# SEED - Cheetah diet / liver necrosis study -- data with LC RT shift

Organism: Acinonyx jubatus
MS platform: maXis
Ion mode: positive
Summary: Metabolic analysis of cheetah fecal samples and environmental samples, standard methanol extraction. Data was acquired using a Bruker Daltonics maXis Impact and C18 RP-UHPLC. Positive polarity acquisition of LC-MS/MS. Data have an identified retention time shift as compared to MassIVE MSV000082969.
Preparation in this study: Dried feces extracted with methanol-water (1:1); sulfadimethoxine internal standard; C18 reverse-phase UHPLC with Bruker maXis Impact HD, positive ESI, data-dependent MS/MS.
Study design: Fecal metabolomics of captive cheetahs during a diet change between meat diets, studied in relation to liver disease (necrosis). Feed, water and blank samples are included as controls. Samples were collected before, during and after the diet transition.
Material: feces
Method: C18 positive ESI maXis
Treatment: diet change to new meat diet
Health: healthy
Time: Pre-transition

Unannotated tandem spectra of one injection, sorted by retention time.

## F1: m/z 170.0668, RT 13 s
68.982 [627]
70.980 [133]
84.960 [967]
86.992 [1000]
87.995 [188]
96.988 [113]
105.003 [547]
110.008 [195]
123.014 [126]
128.020 [247]

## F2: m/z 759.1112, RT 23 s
121.065 [252]
122.068 [62]
138.091 [129]
540.009 [23]
622.031 [1000]
623.030 [120]
624.026 [27]
644.008 [31]
695.994 [29]

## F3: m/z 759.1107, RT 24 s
121.065 [252]
122.071 [26]
138.091 [101]
540.016 [27]
622.029 [1000]
623.031 [115]
644.015 [43]
645.016 [22]

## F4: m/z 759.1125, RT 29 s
121.064 [340]
122.068 [44]
138.091 [151]
176.065 [23]
622.029 [1000]
623.029 [146]
624.035 [21]
644.015 [26]

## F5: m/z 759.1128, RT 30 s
121.064 [294]
122.068 [31]
138.091 [146]
176.066 [20]
540.000 [20]
622.030 [1000]
623.031 [161]
624.033 [24]
644.013 [23]

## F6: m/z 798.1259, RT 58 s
159.027 [49]
159.093 [87]
160.074 [1000]
161.078 [143]
177.103 [966]
178.105 [176]
705.975 [69]

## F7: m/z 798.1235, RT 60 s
118.063 [42]
132.078 [64]
159.091 [74]
160.075 [1000]
161.078 [38]
177.102 [906]
178.104 [151]
622.056 [45]

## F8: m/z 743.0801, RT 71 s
122.056 [142]
644.009 [1000]
645.014 [193]
646.022 [49]

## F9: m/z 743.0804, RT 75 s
122.058 [166]
644.011 [1000]
645.016 [211]
646.005 [35]

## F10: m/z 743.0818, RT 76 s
122.058 [182]
123.061 [27]
643.907 [34]
644.011 [1000]
645.016 [180]
646.015 [26]

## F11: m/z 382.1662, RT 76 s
84.960 [51]
156.034 [136]
174.044 [64]
184.028 [1000]
185.031 [42]
202.039 [985]
203.043 [56]
220.050 [365]
283.098 [197]
301.105 [64]

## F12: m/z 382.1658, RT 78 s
84.959 [81]
138.023 [99]
156.032 [104]
174.044 [46]
184.029 [1000]
185.031 [85]
202.039 [904]
203.041 [80]
220.049 [232]
283.097 [169]

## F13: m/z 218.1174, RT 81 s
84.958 [92]
122.058 [1000]
128.053 [212]
137.060 [324]
138.021 [154]
146.066 [109]
156.010 [84]
156.032 [212]
172.003 [101]
190.017 [103]

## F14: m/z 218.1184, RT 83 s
84.960 [135]
122.057 [1000]
128.055 [121]
137.061 [308]
138.020 [110]
146.064 [202]
156.011 [86]
156.033 [158]
174.045 [141]
185.985 [72]

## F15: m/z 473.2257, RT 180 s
115.089 [39]
116.071 [163]
173.094 [36]
195.076 [677]
213.089 [38]
223.071 [1000]
224.074 [89]
232.141 [51]
294.146 [110]
322.139 [50]

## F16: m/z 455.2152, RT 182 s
116.070 [76]
122.061 [78]
195.076 [782]
195.114 [63]
223.071 [1000]
224.076 [207]
237.125 [66]
260.141 [49]
294.139 [79]
322.145 [72]

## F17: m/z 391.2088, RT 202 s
136.074 [72]
216.087 [1000]
217.090 [104]
230.104 [127]
240.088 [595]
246.098 [259]
268.083 [122]
272.113 [86]
300.107 [543]
301.113 [108]

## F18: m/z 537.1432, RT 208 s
205.017 [769]
206.022 [114]
223.027 [1000]
224.030 [180]
241.038 [762]
259.051 [159]
260.050 [60]
371.079 [586]
372.081 [96]
389.093 [72]

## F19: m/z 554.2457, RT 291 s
148.007 [24]
500.211 [28]
502.255 [30]
518.227 [23]
519.231 [25]
536.237 [137]
537.241 [37]
538.232 [31]
551.353 [21]
554.245 [1000]

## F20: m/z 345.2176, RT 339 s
146.061 [277]
147.055 [231]
161.075 [137]
184.076 [119]
206.070 [167]
219.076 [276]
284.202 [354]
285.198 [1000]
286.199 [246]
345.218 [437]

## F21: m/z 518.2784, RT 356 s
395.229 [274]
413.237 [750]
431.247 [1000]
432.251 [233]
447.240 [240]
449.258 [706]
450.262 [278]
465.252 [232]
467.268 [517]
495.260 [225]

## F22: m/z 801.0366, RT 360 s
309.258 [30]
355.264 [47]
373.274 [80]
374.278 [34]
391.285 [102]
392.287 [30]
411.251 [215]
412.253 [56]
413.266 [1000]
414.271 [209]

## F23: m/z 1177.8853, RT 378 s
339.269 [61]
357.279 [1000]
358.283 [259]
359.286 [34]
373.274 [27]
375.290 [171]
376.293 [45]
767.582 [24]
785.592 [113]
786.596 [62]

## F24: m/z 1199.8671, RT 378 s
413.267 [583]
414.270 [171]
415.282 [1000]
416.286 [268]
417.289 [40]
433.293 [138]
434.295 [35]
805.560 [22]
807.575 [154]
808.579 [82]

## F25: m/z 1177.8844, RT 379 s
339.269 [65]
355.264 [64]
357.279 [1000]
358.282 [272]
359.286 [36]
373.274 [84]
375.289 [152]
376.293 [39]
785.591 [72]
786.595 [38]

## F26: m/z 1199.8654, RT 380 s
413.266 [1000]
414.270 [332]
415.281 [499]
416.284 [129]
417.287 [23]
433.295 [70]
805.560 [21]
807.568 [59]
808.575 [44]

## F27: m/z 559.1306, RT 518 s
184.886 [47]
224.063 [49]
225.057 [41]
283.054 [55]
286.008 [43]
287.009 [41]
356.076 [45]
357.063 [72]
358.071 [79]
559.132 [1000]

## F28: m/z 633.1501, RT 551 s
223.064 [47]
224.066 [26]
299.066 [53]
301.062 [43]
355.070 [47]
356.070 [85]
357.068 [136]
358.066 [30]
359.030 [31]
633.150 [1000]

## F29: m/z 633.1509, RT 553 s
123.041 [65]
239.102 [47]
355.073 [49]
357.067 [54]
631.359 [54]
633.149 [1000]

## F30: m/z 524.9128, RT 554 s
123.048 [44]
137.055 [71]
163.075 [50]
209.077 [49]
223.091 [46]
237.108 [51]
237.142 [45]
353.153 [43]
522.548 [67]
522.599 [1000]

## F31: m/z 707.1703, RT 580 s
299.068 [27]
301.070 [17]
355.071 [51]
356.069 [51]
357.071 [62]
358.066 [37]
359.025 [18]
361.028 [31]
431.083 [25]
707.168 [1000]

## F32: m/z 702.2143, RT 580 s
223.063 [627]
281.053 [247]
299.063 [531]
341.017 [194]
355.070 [1000]
356.075 [339]
357.071 [295]
359.031 [356]
371.100 [269]
429.089 [249]

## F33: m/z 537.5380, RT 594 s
253.040 [106]
281.295 [183]
282.280 [1000]
283.280 [202]
299.306 [128]
309.107 [134]
365.172 [175]
381.799 [119]
408.790 [90]
499.278 [135]

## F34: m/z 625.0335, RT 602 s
393.971 [24]
455.989 [22]
475.994 [28]
477.990 [47]
540.007 [122]
558.018 [44]
622.029 [1000]
623.031 [157]

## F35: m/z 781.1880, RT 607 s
223.064 [66]
281.052 [46]
285.012 [56]
299.064 [106]
301.057 [53]
355.072 [129]
356.069 [112]
357.067 [147]
429.086 [46]
781.188 [1000]

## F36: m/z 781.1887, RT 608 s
223.062 [67]
281.050 [58]
287.006 [51]
299.060 [53]
355.069 [117]
356.070 [117]
357.065 [106]
359.030 [59]
360.029 [53]
781.188 [1000]

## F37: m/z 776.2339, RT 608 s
223.063 [205]
281.053 [204]
285.010 [202]
299.062 [366]
355.069 [1000]
356.073 [316]
357.069 [207]
359.028 [318]
371.100 [311]
429.088 [176]

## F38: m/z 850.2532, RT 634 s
223.063 [175]
281.051 [152]
285.011 [174]
299.061 [324]
355.072 [1000]
356.071 [379]
357.069 [177]
359.028 [295]
371.101 [363]
429.089 [222]

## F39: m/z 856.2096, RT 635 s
149.045 [209]
223.068 [180]
299.063 [266]
355.072 [409]
356.071 [479]
357.070 [410]
358.063 [294]
361.031 [208]
432.088 [200]
856.217 [1000]

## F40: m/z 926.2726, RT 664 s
223.065 [271]
299.065 [276]
355.072 [1000]
356.070 [337]
357.070 [176]
359.033 [342]
371.103 [285]
429.087 [314]
445.120 [288]
923.017 [199]

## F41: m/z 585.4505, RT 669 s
123.041 [146]
137.055 [66]
181.087 [63]
197.076 [88]
209.080 [65]
211.091 [85]
221.111 [59]
329.155 [72]
582.371 [81]
585.449 [1000]

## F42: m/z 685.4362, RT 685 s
685.436 [1000]

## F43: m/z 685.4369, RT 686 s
685.436 [1000]

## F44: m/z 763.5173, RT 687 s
101.071 [1000]
102.073 [135]
123.041 [117]
158.966 [46]
197.077 [51]
293.142 [48]
295.150 [46]
495.253 [56]
664.322 [70]

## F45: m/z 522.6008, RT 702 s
123.045 [72]
179.067 [71]
181.085 [131]
198.084 [50]
209.078 [76]
219.098 [54]
237.113 [81]
251.120 [52]
337.205 [50]
522.598 [1000]

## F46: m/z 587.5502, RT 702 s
123.042 [84]
181.082 [109]
193.082 [79]
209.078 [96]
226.952 [56]
255.119 [95]
339.139 [56]
425.224 [60]
585.524 [83]
587.551 [1000]

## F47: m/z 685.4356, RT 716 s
90.975 [89]
137.054 [52]
158.963 [71]
197.077 [50]
209.078 [58]
218.922 [46]
226.964 [72]
381.180 [57]
683.431 [69]
685.437 [1000]

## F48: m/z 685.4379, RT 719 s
80.947 [47]
90.976 [51]
123.041 [48]
137.057 [92]
216.924 [121]
226.953 [68]
237.110 [57]
329.158 [52]
683.421 [60]
685.435 [1000]
